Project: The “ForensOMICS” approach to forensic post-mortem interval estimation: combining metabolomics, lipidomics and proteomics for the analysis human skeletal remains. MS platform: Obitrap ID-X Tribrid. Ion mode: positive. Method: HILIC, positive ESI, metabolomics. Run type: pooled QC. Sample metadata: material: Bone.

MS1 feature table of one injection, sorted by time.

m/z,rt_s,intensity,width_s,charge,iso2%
130.0857,175,1.6e5,4,-,-
393.2093,175,1.4e5,8,-,-
139.1224,175,1.4e5,6,-,-
349.1829,175,1.3e5,8,-,-
920.6844,175,1.3e5,5,-,-
371.2272,175,1.2e5,6,-,-
817.6410,175,1.2e5,9,-,-
129.1381,175,1.1e5,4,-,-
183.1121,175,1.1e5,6,-,-
887.0518,175,1.1e5,6,-,-
594.9449,175,1.0e5,10,-,-
656.5286,175,9.9e4,4,-,-
312.1541,175,9.8e4,6,-,-
127.0497,175,9.5e4,2,-,-
496.4193,175,7.7e4,6,-,-
277.1900,175,7.5e4,8,-,-
385.2552,175,7.4e4,6,-,-
142.0857,175,7.4e4,5,-,-
269.0733,175,7.4e4,3,-,-
345.2304,175,7.2e4,8,-,-
110.0595,175,7.1e4,5,-,-
512.4141,175,6.8e4,20,-,-
524.7074,175,6.6e4,5,-,-
298.1850,175,6.5e4,20,-,-
464.4295,175,6.5e4,4,-,-
614.4817,175,5.9e4,10,-,-
262.1792,175,5.7e4,5,-,-
793.0615,175,5.7e4,8,-,-
202.1179,175,5.3e4,5,-,-
282.2781,175,1.2e5,4,-,-
651.4541,176,6.1e4,18,-,-
284.2210,176,5.2e4,3,-,-
313.2474,176,3.4e5,5,-,-
328.1855,176,1.4e5,5,-,-
350.1678,176,1.3e5,4,-,-
191.0920,176,8.4e4,3,-,-
583.0380,176,7.0e4,6,-,-
246.2055,176,6.0e4,4,-,-
454.2288,176,5.3e4,5,-,-
124.0388,177,3.4e5,4,-,-
343.1603,177,2.2e5,4,-,-
365.1425,177,2.0e5,4,-,-
641.4055,177,1.0e5,7,-,-
771.0484,177,8.0e4,9,-,-
866.0945,177,5.3e4,9,-,-
302.1701,178,7.3e4,4,-,-
929.5730,178,3.6e5,3,2,-
160.0961,178,2.4e5,4,-,-
384.2352,178,2.4e5,4,-,-
173.4599,178,2.3e5,3,-,-
951.5863,178,2.3e5,4,2,-
286.1751,178,2.1e5,5,-,-
326.2314,178,1.8e5,5,-,-
286.1387,178,1.7e5,4,-,-
254.1125,178,1.5e5,4,-,-
721.5043,178,1.4e5,4,-,-
308.1570,178,1.4e5,5,-,-
372.2738,178,1.4e5,3,-,-
469.3593,178,1.3e5,3,-,-
973.5995,178,1.3e5,4,2,-
565.3589,178,1.3e5,6,-,-
821.5672,178,1.2e5,6,-,-
421.1683,178,1.1e5,2,-,-
740.4611,178,1.1e5,8,-,-
143.1172,178,1.1e5,5,-,-
242.1741,178,1.0e5,4,-,-
316.2470,178,1.0e5,4,-,-
344.1919,178,1.0e5,3,-,-
183.0757,178,1.0e5,4,-,-
166.0856,178,1.0e5,4,-,-
308.1208,178,1.0e5,3,-,-
227.1857,178,9.8e4,3,-,-
511.8273,178,9.7e4,5,-,-
252.0947,178,9.7e4,2,-,-
401.2138,178,9.2e4,3,-,-
324.1521,178,9.0e4,4,-,-
597.7490,178,8.4e4,4,3,-
170.0957,178,8.1e4,5,-,-
568.4763,178,7.9e4,8,-,-
156.0649,178,7.6e4,4,-,-
612.5020,178,7.5e4,5,-,-
224.1272,178,7.4e4,5,-,-
690.9943,178,7.4e4,6,-,-
274.2730,178,7.4e4,9,-,-
381.2378,178,6.9e4,4,-,-
519.0404,178,6.8e4,4,-,-
358.2072,178,6.7e4,7,-,-
424.3623,178,6.5e4,18,-,-
239.0996,178,5.6e4,10,-,-
669.7532,179,3.6e5,2,3,-
734.0176,179,3.4e5,4,-,-
300.1542,179,2.1e5,4,-,-
778.0431,179,2.0e5,8,-,-
578.0766,179,2.0e5,3,-,-
712.5054,179,1.9e5,4,-,-
533.3387,179,1.9e5,6,-,-
335.1675,179,1.9e5,7,-,-
316.2835,179,1.5e5,5,-,-
728.5859,179,1.3e5,8,-,-
727.0231,179,1.3e5,4,-,-
489.3132,179,1.3e5,7,-,-
684.5597,179,1.2e5,15,-,-
682.9965,179,1.2e5,5,-,-
371.2395,179,1.2e5,4,-,-
788.6067,179,1.2e5,33,-,-
167.1059,179,1.1e5,2,-,-
536.4021,179,1.1e5,2,-,-
322.1361,179,1.1e5,3,-,-
229.1901,179,1.0e5,3,-,-
472.2750,179,1.0e5,4,-,-
399.1864,179,8.9e4,3,-,-
163.1223,179,8.8e4,2,-,-
256.1282,179,8.7e4,5,-,-
239.1745,179,8.5e4,8,-,-
858.5999,179,8.4e4,5,-,-
680.4770,179,8.4e4,23,-,-
267.1694,179,7.5e4,4,-,-
848.5128,179,7.4e4,8,-,-
324.1154,179,7.2e4,4,-,-
197.1754,179,6.4e4,2,-,-
583.4082,179,6.4e4,11,-,-
127.0578,179,6.2e4,9,-,-
622.4381,179,6.2e4,7,-,-
130.1635,179,6.0e4,6,-,-
880.6124,179,5.9e4,12,-,-
833.6357,179,5.8e4,5,-,-
641.5372,179,5.7e4,15,-,-
494.8104,179,2.3e5,5,-,-
242.1490,180,2.9e5,5,-,-
264.1311,180,1.1e5,4,-,-
483.2913,180,1.1e5,2,-,-
143.0810,180,6.2e4,5,-,-
197.1277,180,2.9e5,4,-,-
134.0707,180,1.2e5,4,-,-
418.2641,180,1.1e5,5,-,-
321.1533,180,6.2e4,9,-,-
304.1280,180,5.6e4,4,-,-
242.2105,181,2.4e5,5,1,-
166.0968,181,9.4e4,5,-,-
409.1684,181,5.2e4,3,-,-
312.1406,182,2.8e5,11,-,-
323.1315,182,1.0e5,4,-,-
406.2052,182,8.7e4,5,-,-
357.2117,182,6.2e4,11,-,-
996.1142,182,6.1e4,6,-,-
379.1944,182,5.5e4,8,-,-
170.0917,182,3.1e5,4,-,-
243.1694,182,1.4e5,5,-,-
684.4281,182,1.1e5,4,3,-
202.1794,182,7.7e4,7,-,-
407.1910,182,6.0e4,10,-,-
528.8364,182,5.4e4,4,-,-
156.1126,183,1.8e5,3,-,-
272.1482,183,2.6e5,11,-,-
340.2587,183,2.3e5,5,1,-
420.2211,183,2.1e5,5,-,-
254.1377,183,1.6e5,10,-,-
384.2235,183,1.0e5,6,-,-
398.2391,183,9.9e4,7,-,-
201.1380,183,9.4e4,3,-,-
217.1539,183,9.4e4,4,-,-
301.1496,183,8.8e4,6,-,-
449.1998,183,8.4e4,5,-,-
699.1038,183,6.9e4,9,3,-
701.5574,183,6.2e4,8,-,-
636.4433,183,6.2e4,8,-,-
337.1859,183,6.0e4,3,-,-
529.0871,183,6.0e4,3,-,-
398.3116,183,5.6e4,2,-,-
793.0616,183,5.5e4,3,-,-
713.7791,183,5.3e4,5,3,-
923.6342,183,5.2e4,8,2,-
252.1585,184,1.2e5,5,-,-
395.1913,184,6.4e4,7,-,-
242.1127,184,5.5e4,6,-,-
258.1440,184,5.5e4,5,-,-
394.2056,185,9.8e4,5,-,-
313.1855,185,1.7e5,11,-,-
133.0313,185,1.3e5,3,-,-
449.2385,185,1.3e5,4,-,-
355.1968,185,1.1e5,5,-,-
372.2235,185,9.4e4,5,-,-
383.2397,185,9.4e4,3,-,-
229.1902,185,9.1e4,4,-,-
161.1067,185,9.0e4,6,-,-
245.1487,185,8.3e4,5,-,-
423.1842,185,6.9e4,8,-,-
151.0418,185,6.4e4,2,-,-
296.1230,185,5.7e4,6,-,-
381.2126,185,5.5e4,16,-,-
325.1860,186,3.8e5,4,1,-
300.1544,186,3.2e5,4,-,-
270.1439,186,3.0e5,6,1,-
127.1225,186,2.6e5,5,-,-
622.3618,186,2.5e5,6,1,-
427.2175,186,2.1e5,6,-,-
136.1116,186,1.7e5,6,-,-
367.1970,186,1.5e5,9,-,-
666.3884,186,1.5e5,6,-,-
421.2052,186,1.2e5,3,-,-
313.1495,186,1.2e5,4,-,-
230.1742,186,9.9e4,6,-,-
274.1540,186,9.2e4,4,-,-
180.1012,186,8.4e4,6,-,-
261.0949,186,7.5e4,2,-,-
408.2508,186,7.1e4,6,-,-
268.1278,186,6.7e4,6,-,-
335.1315,186,6.6e4,17,-,-
295.2257,186,6.5e4,18,-,-
310.1374,186,6.3e4,8,-,-
268.1646,186,6.2e4,5,-,-
272.1595,186,6.1e4,3,-,-
229.1174,186,6.0e4,10,-,-
322.1374,186,5.9e4,4,-,-
287.0968,186,5.7e4,6,-,-
269.1122,186,5.6e4,3,-,-
339.2018,186,5.4e4,6,-,-
399.2230,186,2.1e5,3,-,-
140.0701,186,1.6e5,5,-,-
265.1150,186,1.6e5,5,-,-
309.1526,186,1.4e5,4,-,-
112.0752,186,1.1e5,6,-,-
288.1907,186,1.1e5,5,-,-
529.2225,186,1.0e5,5,-,-
157.0966,186,9.8e4,6,-,-
444.2802,186,7.1e4,3,-,-
199.0707,186,5.2e4,7,-,-
355.2583,187,2.2e5,5,1,-
296.1594,187,1.7e5,5,-,-
588.5076,187,8.6e4,5,-,-
306.1050,187,8.2e4,2,-,-
346.2579,187,7.3e4,17,-,-
161.0915,187,6.3e4,3,-,-
273.0836,187,5.1e4,3,-,-
578.3360,187,3.3e5,6,1,-
224.0999,187,2.6e5,4,-,-
202.1179,187,8.3e4,4,-,-
284.1594,187,7.1e4,10,-,-
273.1542,187,6.9e4,3,-,-
336.1521,187,6.8e4,9,-,-
393.3104,187,6.2e4,3,-,-
358.2435,187,5.8e4,3,-,-
152.0701,187,5.6e4,7,-,-
129.1018,187,5.5e4,7,-,-
301.1858,187,5.1e4,3,-,-
181.0577,188,2.6e5,3,-,-
204.1335,188,2.3e5,3,-,-
284.1230,189,3.1e5,5,-,-
302.2314,189,2.6e5,3,-,-
269.1234,189,2.1e5,3,-,-
197.1277,189,2.0e5,6,-,-
292.2107,189,2.0e5,3,-,-
184.1073,189,1.9e5,4,-,-
258.2054,189,1.9e5,4,-,-
185.0914,189,1.8e5,5,-,-
192.1376,189,1.7e5,6,-,-
401.2021,189,1.6e5,5,-,-
265.1285,189,1.6e5,3,-,-
299.1702,189,1.4e5,3,-,-
110.0596,189,1.4e5,5,-,-
168.0649,189,1.2e5,3,-,-
171.0758,189,1.2e5,5,-,-
142.0493,189,1.1e5,3,-,-
430.2637,189,1.1e5,5,-,-
347.1914,189,1.1e5,3,-,-
350.0926,189,8.7e4,6,-,-
383.2282,189,8.0e4,5,-,-
149.0704,189,8.0e4,9,-,-
394.3514,189,8.0e4,5,-,-
100.0753,189,8.0e4,6,-,-
452.3933,189,7.6e4,3,-,-
291.1054,189,6.9e4,3,-,-
729.5891,189,6.8e4,17,-,-
452.3209,189,6.7e4,60,-,-
173.0914,189,6.6e4,5,-,-
231.0967,189,6.1e4,6,-,-
210.1116,189,6.0e4,4,-,-
196.0961,189,5.8e4,3,-,-
183.0758,189,5.5e4,4,-,-
312.1907,189,5.1e4,5,-,-
173.4620,189,3.4e5,3,-,-
302.1336,189,3.0e5,4,-,-
314.1699,189,2.8e5,5,-,-
419.3147,189,2.4e5,7,1,-
260.1846,189,2.3e5,3,-,-
115.1225,189,2.3e5,3,-,-
125.1068,189,2.1e5,3,-,-
130.1333,189,1.8e5,3,-,-
118.0858,189,1.7e5,6,-,-
452.2765,189,1.5e5,3,2,-
194.1168,189,1.5e5,8,-,-
158.0806,189,1.4e5,8,-,-
209.0913,189,1.4e5,3,-,-
474.2894,189,1.3e5,4,-,-
324.2157,189,1.3e5,4,-,-
128.0701,189,1.3e5,6,-,-
710.4142,189,1.3e5,7,-,-
213.1701,189,1.2e5,2,-,-
240.1333,189,1.2e5,7,-,-
178.1219,189,1.2e5,5,-,-
222.1480,189,1.1e5,4,-,-
616.9573,189,1.1e5,3,-,-
227.1017,189,1.1e5,3,-,-
329.0040,189,1.0e5,86,-,-
144.0650,189,1.0e5,3,-,-
232.0781,189,9.6e4,2,-,-
252.0967,189,9.5e4,2,-,-
518.3153,189,9.4e4,8,-,-
270.1075,189,9.2e4,4,-,-
287.1703,189,8.4e4,6,-,-
288.1543,189,8.1e4,7,-,-
429.2317,189,8.1e4,3,-,-
636.4425,189,8.0e4,2,3,-
373.1389,189,8.0e4,5,-,-
239.1381,189,7.9e4,5,-,-
391.2837,189,7.9e4,3,-,-
258.1074,189,7.8e4,4,-,-
211.1433,189,7.7e4,5,-,-
103.9551,189,7.6e4,3,-,-
306.2052,189,7.2e4,2,-,-
125.0704,189,7.0e4,6,-,-
141.0652,189,6.7e4,5,-,-
367.1600,189,6.6e4,9,-,-
226.1793,189,6.4e4,3,-,-
315.1650,189,6.3e4,2,-,-
359.2280,189,6.0e4,6,-,-
202.1065,189,5.7e4,4,-,-
113.0705,189,5.7e4,7,-,-
372.0748,189,5.4e4,6,-,-
124.0752,189,5.2e4,6,-,-
171.1122,189,5.1e4,6,-,-
149.0228,190,7.4e4,12,-,-
496.3028,190,6.2e4,9,-,-
411.2957,190,5.7e4,5,-,-
128.1429,192,1.7e5,3,-,-
201.9750,192,9.9e4,9,-,-
127.0497,192,9.4e4,5,-,-
270.2166,193,1.2e5,3,-,-
149.1068,193,6.9e4,5,-,-
214.1543,193,5.3e4,5,-,-
328.1492,193,1.2e5,4,-,-
227.2110,193,7.4e4,5,-,-
169.0326,193,6.1e4,4,-,-
341.1800,194,2.9e5,5,1,-
316.2836,194,2.4e5,4,-,-
115.1225,194,2.4e5,3,-,-
410.1702,194,1.9e5,5,1,-
385.2073,194,1.9e5,8,-,-
386.2384,194,1.3e5,6,-,-
352.2311,194,1.0e5,4,-,-
749.0359,194,1.0e5,16,-,-
844.0818,194,9.8e4,5,-,-
753.4685,194,9.6e4,2,-,-
858.5990,194,9.1e4,2,-,-
328.1856,194,9.0e4,5,-,-
173.4597,194,8.8e4,3,-,-
540.3286,194,6.7e4,9,-,-
373.2075,194,6.4e4,3,-,-
398.2390,194,6.2e4,6,-,-
187.1070,194,6.1e4,5,-,-
295.1754,194,5.5e4,6,-,-
550.9183,194,5.1e4,9,-,-
228.1335,194,3.4e5,5,-,-
229.1539,194,3.3e5,3,1,-
211.1070,194,3.2e5,5,-,-
797.9968,194,5.6e4,6,-,-
564.2647,195,9.5e4,5,1,-
112.0752,195,7.2e4,6,-,-
584.3548,195,6.2e4,6,-,-
539.7166,195,5.2e4,5,-,-
140.0701,196,1.4e5,5,-,-
129.0654,196,1.1e5,6,-,-
475.2176,196,7.9e4,5,-,-
286.1864,196,6.3e4,4,-,-
259.1756,196,2.3e5,5,-,-
449.2110,196,1.9e5,3,1,-
196.1074,196,1.4e5,5,-,-
252.0737,196,1.3e5,4,-,-
363.1622,196,1.2e5,4,-,-
225.1590,196,9.2e4,8,-,-
407.1891,196,7.5e4,5,-,-
562.3417,196,6.8e4,7,-,-
243.1807,196,6.7e4,4,-,-
113.1069,196,5.6e4,5,-,-
216.1951,196,5.2e4,5,-,-
241.1287,196,5.1e4,17,-,-
297.1535,197,3.8e5,5,1,-
319.1354,197,3.6e5,5,1,10
314.1800,197,3.1e5,6,1,-
342.2115,197,1.3e5,5,-,-
272.1709,197,6.1e4,4,-,-
164.1177,197,5.7e4,4,-,-
316.1493,197,1.9e5,5,-,-
338.1312,197,1.5e5,5,-,-
308.1571,197,8.0e4,5,-,-
436.1793,197,7.4e4,4,-,-
198.1230,197,6.7e4,6,-,-
131.0810,197,6.0e4,5,-,-
412.2184,197,5.4e4,6,-,-
306.1438,198,7.6e4,5,-,-
